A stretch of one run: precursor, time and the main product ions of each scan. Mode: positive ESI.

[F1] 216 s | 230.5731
77.0406 7
95.0502 11
100.9925 2
105.0351 100
106.0382 9
117.0012 2
119.0027 3
145.0185 4
149.0605 47
150.0638 7
160.9919 12
163.0292 7
179.0026 29
180.0066 3
181.0385 4
197.0132 50
198.0163 5
215.0239 79
216.0265 7

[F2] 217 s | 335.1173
77.0399 2
95.0506 4
105.0346 92
106.0382 7
130.0661 5
145.0185 8
149.0606 21
150.0632 3
160.9921 9
163.0288 22
176.0720 4
179.0025 21
181.0397 16
197.0133 39
198.0172 3
207.0550 14
215.0239 63
216.0276 5
225.0654 10
230.0716 100
231.0735 4
233.0346 5
249.0445 7
267.0557 34
268.0593 4
285.0661 52
286.0694 6

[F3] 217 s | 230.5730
56.9684 2
77.0408 7
95.0505 13
100.9918 3
105.0351 100
106.0385 9
117.0016 3
119.0018 3
145.0169 3
149.0609 43
150.0635 7
160.9917 14
163.0282 7
179.0027 31
180.0056 3
181.0392 5
197.0133 57
198.0152 4
215.0239 85
216.0277 6

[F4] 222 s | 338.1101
81.0697 10
95.0845 9
105.0345 43
107.0506 10
111.0815 9
120.0807 12
121.0681 24
122.0660 9
124.0776 9
125.0965 10
130.0663 100
131.0846 12
146.0962 12
149.0605 16
152.0743 19
170.0847 17
176.0719 38
177.0748 10
179.0038 12
197.0128 36
207.1497 17
215.0231 62
215.1189 22
216.0265 10
221.0855 11
230.0732 15
267.0524 14
276.1938 10
285.0681 13
290.1728 10
318.2100 22
319.2018 10
321.2180 42
336.1855 17
336.2199 25
338.1091 34

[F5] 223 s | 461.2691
80.0561 3
87.0445 5
89.0613 24
102.0690 5
105.0337 6
107.0855 2
121.0668 6
124.0858 5
130.0650 2
133.0871 31
139.1123 2
144.0792 6
146.0962 2
149.0616 5
156.0120 4
157.0872 2
163.0794 3
167.1076 9
177.1126 11
204.0461 7
215.0273 2
221.1405 2
233.0777 27
233.1135 3
234.0846 7
248.1271 2
249.1476 11
250.1543 3
251.1629 100
252.1680 15
261.1100 3
265.1621 3
279.0944 8
317.1119 3
459.2503 3
461.2684 5

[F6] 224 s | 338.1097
97.0658 10
105.0346 32
105.0729 8
110.0603 10
111.0813 8
120.0825 12
121.0653 24
124.0782 8
130.0657 39
131.0676 12
135.0820 10
137.0606 16
149.0605 14
149.0970 8
152.0710 17
163.0738 12
169.0794 11
170.0800 12
176.0717 31
179.0044 23
183.0467 9
184.0957 9
197.0134 37
215.0234 100
215.1175 14
221.0784 15
223.1382 8
227.0637 9
267.0549 25
285.0661 17
313.0627 14
318.2034 9
319.1949 11
335.1839 11
336.1859 32
338.1107 40

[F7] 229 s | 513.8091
73.0307 12
80.0579 14
89.0619 86
102.0692 25
103.0546 10
105.0344 17
121.0647 21
121.0995 10
125.0986 10
127.0379 10
133.0870 100
135.1162 14
144.0788 26
146.0972 10
149.0602 16
163.0356 13
173.1328 10
175.1473 10
177.1118 64
193.1567 19
199.1016 10
211.1733 12
221.1379 17
233.0747 16
251.0800 12
277.1015 24
283.1429 12
305.0239 10
305.1390 83
306.1435 10
307.1549 11
318.1721 22
511.2473 10
511.3264 22
512.2162 15
512.2705 17

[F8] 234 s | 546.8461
89.0607 6
133.0871 8
177.1147 3
233.0799 13
337.1071 100
338.1107 17
545.2914 2

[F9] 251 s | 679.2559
335.1854 7
337.1069 48
338.1089 8
363.1834 3
365.1375 100
365.1928 3
366.1429 19
367.1407 3
391.0898 2

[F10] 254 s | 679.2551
335.1835 17
336.1880 4
337.1064 57
338.1099 10
351.2165 3
363.2165 2
365.1369 100
365.1923 3
366.1408 24
367.1426 3

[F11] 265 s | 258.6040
77.0405 2
95.0498 4
105.0344 100
106.0376 9
133.0173 2
151.0286 2
160.9918 9
163.0760 30
164.0799 5
179.0023 22
193.0166 2
197.0125 38
198.0160 3
209.0690 3
211.0285 4
215.0231 67
216.0258 5
229.0396 4
233.0351 4

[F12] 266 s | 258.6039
77.0402 4
95.0504 5
105.0344 100
106.0382 10
112.9914 2
115.0066 2
131.0022 2
133.0170 3
151.0279 3
160.9922 13
163.0757 33
164.0795 5
179.0021 26
180.0067 2
191.0585 2
193.0159 3
197.0126 45
198.0161 4
209.0704 2
211.0282 4
215.0232 69
216.0259 6
229.0387 4
233.0345 4

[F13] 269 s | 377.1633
105.0342 36
106.0356 3
121.0658 3
133.0181 4
149.0602 9
151.0276 3
157.0528 4
160.9914 8
166.0563 5
173.0517 3
177.0646 3
179.0022 19
180.0057 3
191.0617 12
197.0125 39
197.0833 16
198.0159 3
206.0885 6
209.0694 16
215.0224 69
216.0264 7
233.0337 4
237.0429 4
255.0538 7
258.1020 100
259.1057 8
260.0959 3
263.0831 3
267.1174 3
277.0781 5
295.0855 29
296.0898 6
313.0970 28
314.0987 7
375.1806 3
375.2137 4

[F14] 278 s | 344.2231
91.0549 3
93.0705 3
95.0496 3
105.0341 100
106.0383 4
109.0652 2
109.1009 4
119.0846 2
121.0650 39
121.1008 3
122.0690 4
123.0798 2
125.0954 4
133.1019 3
135.0811 2
137.0235 8
149.0611 8
154.1222 6
163.0753 85
164.0805 11
166.1240 2
181.0494 4
197.0145 4
209.1172 2
215.0212 5
229.0783 2
246.1908 2
247.0857 3
274.1805 26
275.1863 6
284.2036 3
286.1812 4

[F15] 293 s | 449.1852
104.0500 6
105.0341 12
105.0720 5
107.0866 9
120.0805 7
121.0664 6
124.0863 15
125.0942 5
133.0640 14
134.0609 15
137.0959 6
148.1194 5
149.0598 5
150.0550 15
161.1300 4
163.0749 7
165.1243 5
191.1041 9
193.1210 10
201.1644 5
204.0437 26
215.0181 9
216.1379 8
218.1527 6
229.0789 5
242.1354 5
267.0569 5
278.1389 20
285.0657 9
285.1056 5
299.1336 4
411.2935 5
446.2507 6
447.2330 19
447.2765 22
449.1800 100

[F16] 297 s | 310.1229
71.0141 15
81.0705 4
83.0503 3
83.0849 3
91.0539 3
93.0692 5
95.0496 5
99.0446 4
100.0214 9
105.0368 6
107.0501 5
107.0858 4
109.1011 4
116.0167 27
118.0326 17
119.0845 7
121.0643 9
125.0992 4
131.0845 6
133.1001 5
135.0808 3
135.1184 3
136.1123 7
141.0906 5
147.1154 6
149.0595 5
149.0961 4
151.1101 6
163.1099 4
165.0883 4
166.9558 100
179.9877 3
184.9634 9
215.0217 6
224.1986 3
293.2075 4

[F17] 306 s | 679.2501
337.1031 57
338.1071 12
353.0965 4
365.0619 2
365.1349 100
365.1886 2
366.1388 26
367.1433 5
367.2061 2

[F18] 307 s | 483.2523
93.0695 6
103.0391 5
105.0315 6
107.0857 4
109.0627 6
121.0648 6
125.0971 3
133.1015 10
135.0788 4
135.1158 3
144.1024 4
149.0582 9
162.0729 4
162.1120 100
163.0737 3
163.1169 14
165.0532 3
166.1280 3
171.1149 3
173.1308 3
215.0224 5
235.1705 3
245.0696 4
261.1078 8
267.0499 6
267.1595 4
277.1761 3
285.0583 3
315.0939 4
322.1759 4
340.1530 3
424.1778 19
425.1776 4
480.3269 3
481.2553 8
483.2587 5

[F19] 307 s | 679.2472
149.0593 3
335.2182 4
337.1033 51
338.1082 11
346.1975 2
349.1936 2
351.1793 2
351.2134 2
353.0982 52
354.1019 4
365.1354 100
366.1385 20
367.1336 4
367.1791 2
367.2454 3

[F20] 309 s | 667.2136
227.1404 4
287.1627 2
335.1853 6
335.2197 9
337.1029 100
338.1064 18
351.1800 5
351.2087 4
353.0974 95
353.1928 2
354.1017 16
369.1905 3
489.2016 3
549.2279 3
609.2545 12
610.2522 3
622.0250 2

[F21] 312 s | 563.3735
97.1010 2
121.0629 1
125.0946 1
149.0593 1
171.1006 1
189.1075 1
193.1205 1
201.1293 1
227.1275 2
251.1549 1
261.1078 2
263.1172 1
299.1358 1
303.1000 1
323.1826 1
337.1020 3
338.1048 1
351.1793 1
351.2124 1
353.1488 1
354.1015 1
363.2149 1
369.1887 1
371.2123 1
397.2183 1
421.2572 1
423.2567 1
445.2508 1
447.2708 3
449.2794 1
503.2955 1
505.3110 1
560.3279 1
561.3351 10
563.3724 100

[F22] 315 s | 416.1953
93.0704 5
95.0861 8
105.0347 11
119.0850 8
123.0430 5
130.0649 100
131.0686 11
133.1009 7
143.0830 5
145.1010 12
149.0588 9
149.1334 5
157.1015 8
161.1311 7
165.1252 5
171.1168 5
173.1314 5
210.0893 11
215.0236 11
215.1777 6
227.1179 15
239.1248 5
253.1922 5
269.1306 7
270.1104 5
271.1443 6
272.1154 11
287.1375 54
287.2338 6
288.1378 7
299.1401 30
300.1367 8
381.3121 14
399.3245 9
414.2903 5
416.1978 9

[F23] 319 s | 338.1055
81.0707 13
85.0286 100
99.0444 24
105.0337 20
105.0684 17
109.0639 14
110.0595 14
121.0647 15
124.1125 14
135.1162 16
137.0968 14
144.0974 24
149.0555 26
151.1097 15
153.0892 15
163.0738 22
168.1346 52
169.1399 18
201.0415 13
219.0466 18
269.1310 25
319.2766 13
335.1772 14
335.2207 26
336.2208 53
338.1050 85

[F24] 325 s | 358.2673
70.0660 4
95.0861 9
105.0331 71
106.0365 5
113.0685 27
114.0539 6
121.0639 11
129.0704 5
133.0656 7
139.0378 5
149.0522 6
159.0752 44
163.0740 100
163.1077 4
164.0766 7
200.1965 5
217.0734 4

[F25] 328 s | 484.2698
81.0695 4
85.0290 29
91.0535 3
93.0691 4
105.0333 3
105.0682 7
107.0851 7
109.1001 3
119.0841 16
121.0641 4
121.1005 5
125.0955 4
130.0836 7
133.0984 9
141.0918 3
144.1002 19
147.0776 3
147.1154 5
148.0971 3
149.0593 5
149.1324 5
151.0758 5
161.1293 5
162.1115 10
189.1626 16
190.1667 4
203.1762 7
215.0184 5
261.1045 3
274.1103 9
275.1137 3
394.2904 11
395.2951 4
481.2286 3
482.2556 4
484.2672 100

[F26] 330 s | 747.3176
241.1304 9
299.1363 79
300.1400 15
301.1458 2
443.1767 16
444.1836 3
461.1891 100
462.1912 25
463.1925 5
745.4051 6

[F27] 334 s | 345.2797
85.0286 100
86.0318 5
105.0327 15
109.1009 2
144.1005 16
163.0736 15
183.1722 8
285.2038 17
286.2056 2
345.2797 12

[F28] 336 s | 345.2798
85.0286 100
86.0320 3
95.0854 3
105.0331 18
144.1004 14
163.0738 20
164.0757 2
183.1715 6
285.2032 15
286.2078 4
345.2805 9

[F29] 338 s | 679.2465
337.1010 48
338.1063 7
339.1055 2
365.1324 100
366.1340 22
367.1362 2
677.4409 2

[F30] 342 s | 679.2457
184.0734 2
227.1253 2
337.1010 54
337.2305 3
338.1055 11
365.1328 100
366.1363 23
367.1393 3
437.1903 16
438.1931 17
439.1955 4
677.4328 3

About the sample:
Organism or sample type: Homo sapiens
Mass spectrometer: maXis
Preparation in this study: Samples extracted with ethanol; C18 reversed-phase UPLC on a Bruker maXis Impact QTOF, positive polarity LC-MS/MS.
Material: feces
Clinical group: healthy late preterm infant
Method: C18 RP-UPLC maXis Impact positive mode
